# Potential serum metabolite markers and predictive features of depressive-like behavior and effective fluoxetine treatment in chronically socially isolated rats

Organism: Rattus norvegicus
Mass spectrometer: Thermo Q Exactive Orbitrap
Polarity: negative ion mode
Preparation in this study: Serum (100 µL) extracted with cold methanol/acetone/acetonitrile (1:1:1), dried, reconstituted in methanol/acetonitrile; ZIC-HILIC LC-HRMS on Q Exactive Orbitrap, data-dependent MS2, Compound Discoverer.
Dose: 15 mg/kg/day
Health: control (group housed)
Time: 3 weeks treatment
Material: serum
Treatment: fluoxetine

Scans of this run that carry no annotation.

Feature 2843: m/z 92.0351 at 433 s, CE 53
{60.8454, 9}, {74.3472, 10}, {76.3375, 8}, {84.6268, 9}, {87.6544, 8}, {92.0351, 100}

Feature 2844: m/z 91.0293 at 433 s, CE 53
{69.1140, 23}, {69.5085, 22}, {75.9018, 20}, {81.2378, 22}, {91.0295, 100}

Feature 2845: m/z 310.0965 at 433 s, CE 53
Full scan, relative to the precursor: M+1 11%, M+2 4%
{59.0137, 60}, {66.0115, 48}, {91.9731, 100}, {165.9274, 66}, {166.9221, 63}

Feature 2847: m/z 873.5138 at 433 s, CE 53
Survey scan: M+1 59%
{78.9595, 100}, {91.9762, 15}, {96.9704, 8}, {103.0562, 3}, {104.0271, 3}, {110.8861, 3}, {226.7566, 3}, {241.0113, 6}, {252.2359, 4}, {255.2335, 9}, {473.4024, 4}, {873.5168, 49}

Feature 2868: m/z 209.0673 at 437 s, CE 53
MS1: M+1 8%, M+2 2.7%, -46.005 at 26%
{57.0142, 42}, {57.8284, 45}, {65.4939, 55}, {80.9660, 100}, {90.5602, 47}, {91.9755, 67}, {163.3286, 62}, {174.6726, 56}

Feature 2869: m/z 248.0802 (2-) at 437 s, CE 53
{50.0933, 10}, {54.1169, 14}, {58.8943, 11}, {74.6711, 12}, {79.9577, 100}, {93.1746, 13}, {184.0025, 48}, {248.0804, 45}, {276.8127, 12}, {287.0371, 22}, {328.7731, 15}, {477.6350, 13}, {489.3029, 15}

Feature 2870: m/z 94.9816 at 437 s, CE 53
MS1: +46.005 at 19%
{53.5588, 4}, {54.7592, 4}, {58.6070, 4}, {79.9577, 100}, {94.9816, 80}

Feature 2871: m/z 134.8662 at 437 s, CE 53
{58.0257, 11}, {89.0254, 12}, {91.9760, 16}, {134.8668, 100}

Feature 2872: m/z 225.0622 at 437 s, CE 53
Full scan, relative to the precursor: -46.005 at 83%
{92.2752, 95}, {115.4548, 99}, {142.8765, 95}, {150.2649, 100}, {174.7388, 98}

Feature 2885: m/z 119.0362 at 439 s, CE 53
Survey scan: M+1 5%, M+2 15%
{72.9933, 57}, {73.0528, 14}, {75.0090, 58}, {119.0363, 100}

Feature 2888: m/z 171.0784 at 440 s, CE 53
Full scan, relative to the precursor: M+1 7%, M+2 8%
{58.0296, 100}, {65.8835, 28}, {91.9753, 43}, {127.0884, 36}

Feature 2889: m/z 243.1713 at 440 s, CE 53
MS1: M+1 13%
{74.9461, 22}, {91.9727, 46}, {91.9778, 30}, {130.0890, 52}, {168.2064, 22}, {243.1718, 100}

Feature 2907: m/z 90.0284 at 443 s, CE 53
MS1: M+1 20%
{64.0984, 3}, {72.0173, 4}, {90.0285, 100}

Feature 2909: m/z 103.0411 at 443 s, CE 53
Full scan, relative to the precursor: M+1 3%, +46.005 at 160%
{57.0344, 98}, {59.0137, 86}, {73.0299, 100}, {75.9805, 37}, {91.9725, 41}, {91.9777, 40}, {103.0411, 88}

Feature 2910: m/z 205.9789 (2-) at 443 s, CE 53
{53.9666, 11}, {59.8014, 15}, {66.8942, 11}, {79.9576, 100}, {94.7905, 11}, {101.0802, 13}, {108.6778, 13}, {166.0015, 16}, {195.0465, 14}, {200.5356, 13}, {252.0428, 26}, {265.3648, 14}

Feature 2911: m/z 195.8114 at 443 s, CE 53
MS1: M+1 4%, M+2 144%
{52.3520, 13}, {57.4293, 14}, {71.5567, 13}, {160.8432, 100}, {170.3015, 14}, {186.2181, 14}, {195.8118, 17}

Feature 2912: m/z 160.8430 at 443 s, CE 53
{60.1048, 17}, {63.9166, 18}, {66.7479, 20}, {80.8025, 16}, {99.8200, 18}, {104.7496, 18}, {157.4035, 22}, {160.8438, 100}

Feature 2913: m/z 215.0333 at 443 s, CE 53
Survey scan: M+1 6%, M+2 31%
{58.3422, 78}, {78.2745, 81}, {79.4098, 83}, {88.8741, 84}, {100.3169, 88}, {198.4227, 100}

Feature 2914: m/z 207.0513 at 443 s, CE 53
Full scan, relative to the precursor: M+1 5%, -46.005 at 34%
{65.0711, 56}, {79.9574, 76}, {87.0095, 100}, {147.8118, 65}

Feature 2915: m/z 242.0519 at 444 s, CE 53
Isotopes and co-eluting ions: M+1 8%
{52.8943, 75}, {87.0525, 100}, {116.9895, 93}, {139.8556, 98}

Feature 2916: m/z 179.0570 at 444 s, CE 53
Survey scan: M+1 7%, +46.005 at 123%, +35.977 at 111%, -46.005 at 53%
{57.7185, 12}, {57.9755, 100}, {60.2679, 12}, {60.6025, 12}, {66.8119, 13}, {74.6621, 12}, {77.3306, 15}, {81.3356, 14}, {89.7113, 13}, {90.5729, 14}, {122.8228, 14}

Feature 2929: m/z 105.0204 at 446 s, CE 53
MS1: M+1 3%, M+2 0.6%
{59.0137, 14}, {72.9932, 34}, {75.0090, 27}, {105.0207, 100}

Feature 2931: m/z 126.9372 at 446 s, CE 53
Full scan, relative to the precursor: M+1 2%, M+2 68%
{55.9943, 31}, {58.0296, 100}, {82.9465, 86}, {91.9751, 87}, {123.0000, 34}, {124.9967, 34}

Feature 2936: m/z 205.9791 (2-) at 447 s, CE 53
{62.3829, 4}, {66.3431, 4}, {79.9578, 100}, {89.0435, 4}, {91.0200, 6}, {98.8074, 4}, {161.1770, 5}, {162.8311, 5}, {166.0010, 21}, {166.5030, 19}, {167.7846, 5}, {195.0460, 7}, {196.0475, 4}, {223.0401, 6}, {224.0441, 8}, {228.9099, 5}, {252.0426, 26}, {253.0462, 11}

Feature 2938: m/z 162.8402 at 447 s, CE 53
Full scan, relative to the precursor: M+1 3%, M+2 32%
{53.6965, 16}, {65.3628, 20}, {69.8384, 17}, {70.4967, 20}, {85.8483, 18}, {91.9738, 24}, {162.8399, 100}

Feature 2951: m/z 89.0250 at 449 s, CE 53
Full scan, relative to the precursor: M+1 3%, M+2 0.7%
{71.0140, 3}, {87.0095, 2}, {89.0252, 100}

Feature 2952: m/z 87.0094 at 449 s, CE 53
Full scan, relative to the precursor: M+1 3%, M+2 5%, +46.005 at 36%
{51.9576, 18}, {58.6951, 19}, {67.3324, 20}, {75.8515, 19}, {77.4009, 24}, {87.0093, 100}

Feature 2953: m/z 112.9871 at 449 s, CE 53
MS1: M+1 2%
{54.4249, 4}, {56.4224, 4}, {60.1052, 5}, {60.4816, 4}, {66.7471, 4}, {68.9958, 100}, {74.8311, 4}, {83.7624, 5}, {91.9714, 6}, {91.9764, 9}

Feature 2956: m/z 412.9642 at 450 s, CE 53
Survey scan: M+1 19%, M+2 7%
{85.8911, 7}, {91.0196, 11}, {129.0507, 9}, {253.0507, 100}, {253.0891, 9}, {333.0063, 22}, {351.7734, 8}

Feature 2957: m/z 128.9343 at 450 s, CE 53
{50.1978, 70}, {58.1240, 70}, {62.2883, 82}, {65.3013, 77}, {84.9436, 100}, {104.3852, 80}

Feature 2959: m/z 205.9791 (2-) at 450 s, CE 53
{67.7403, 8}, {73.0296, 13}, {79.9577, 100}, {80.9172, 16}, {81.9536, 34}, {85.8097, 7}, {87.0093, 29}, {90.2481, 8}, {91.0197, 9}, {91.9724, 23}, {166.0015, 12}, {195.0459, 16}, {207.5671, 8}, {223.0409, 13}, {252.0430, 36}, {253.0470, 23}, {279.0850, 9}, {344.8193, 8}

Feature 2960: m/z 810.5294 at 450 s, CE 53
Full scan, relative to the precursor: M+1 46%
{58.9434, 5}, {78.9593, 100}, {91.9733, 24}, {103.9930, 6}, {128.0845, 6}, {152.9963, 10}, {283.2641, 11}, {284.2685, 8}, {513.2509, 7}, {720.6708, 7}

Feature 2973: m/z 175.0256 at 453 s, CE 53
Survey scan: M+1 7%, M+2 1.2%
{57.9081, 21}, {85.9162, 18}, {87.0095, 100}, {91.9753, 23}, {101.0688, 21}, {155.9674, 22}

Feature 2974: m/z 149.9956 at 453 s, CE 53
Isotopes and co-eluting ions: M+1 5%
{106.0064, 34}, {112.0088, 37}, {135.8241, 34}, {149.9959, 100}

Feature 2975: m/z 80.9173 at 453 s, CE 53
{80.9173, 100}

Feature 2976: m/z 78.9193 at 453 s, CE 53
{78.9192, 100}

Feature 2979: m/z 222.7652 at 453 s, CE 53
{78.9192, 100}, {80.9174, 80}, {91.9746, 14}, {98.0681, 8}, {129.8382, 9}, {136.9725, 7}, {222.7659, 94}

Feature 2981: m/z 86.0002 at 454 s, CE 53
{51.2192, 18}, {56.1285, 22}, {86.0002, 100}

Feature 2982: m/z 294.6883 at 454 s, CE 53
{78.9193, 100}, {80.9173, 55}, {91.9744, 2}, {294.6886, 29}

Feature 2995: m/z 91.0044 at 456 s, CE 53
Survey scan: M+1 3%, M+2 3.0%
{64.5532, 73}, {76.3086, 93}, {82.0248, 100}

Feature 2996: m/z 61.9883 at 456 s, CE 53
{61.9883, 100}

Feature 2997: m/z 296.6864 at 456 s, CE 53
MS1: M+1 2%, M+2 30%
{78.9192, 50}, {80.9172, 100}, {296.6865, 31}

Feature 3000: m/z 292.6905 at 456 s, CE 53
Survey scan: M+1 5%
{78.9193, 100}, {80.9174, 6}, {91.9761, 2}, {292.6909, 24}

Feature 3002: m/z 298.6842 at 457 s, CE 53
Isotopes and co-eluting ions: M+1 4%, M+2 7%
{78.9194, 4}, {80.9173, 100}, {298.6846, 20}

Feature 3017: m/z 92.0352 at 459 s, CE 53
{54.5465, 6}, {55.9425, 6}, {56.7911, 6}, {58.7634, 6}, {65.7562, 8}, {71.4030, 7}, {72.8461, 6}, {92.0352, 100}

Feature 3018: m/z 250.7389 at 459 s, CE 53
{78.9193, 100}, {80.9173, 85}, {123.0635, 9}, {250.7393, 38}

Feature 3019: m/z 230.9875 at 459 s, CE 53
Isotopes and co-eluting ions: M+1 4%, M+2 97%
{63.9898, 5}, {67.9759, 5}, {78.9191, 100}, {91.9771, 9}

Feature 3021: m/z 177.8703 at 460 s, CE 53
{58.9240, 10}, {68.2174, 9}, {69.7782, 10}, {78.9193, 98}, {80.9174, 100}, {81.2384, 9}, {101.6311, 10}, {115.5868, 11}

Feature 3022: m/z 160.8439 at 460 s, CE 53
{78.9192, 79}, {80.9173, 100}, {91.9740, 7}, {160.8440, 8}

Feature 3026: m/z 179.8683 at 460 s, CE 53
{50.1343, 7}, {72.0020, 8}, {79.9577, 13}, {80.9173, 100}, {85.3321, 8}, {89.8420, 7}, {116.6267, 9}, {172.6541, 9}

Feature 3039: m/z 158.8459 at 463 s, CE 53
{78.9193, 100}, {83.9907, 2}, {158.8462, 7}
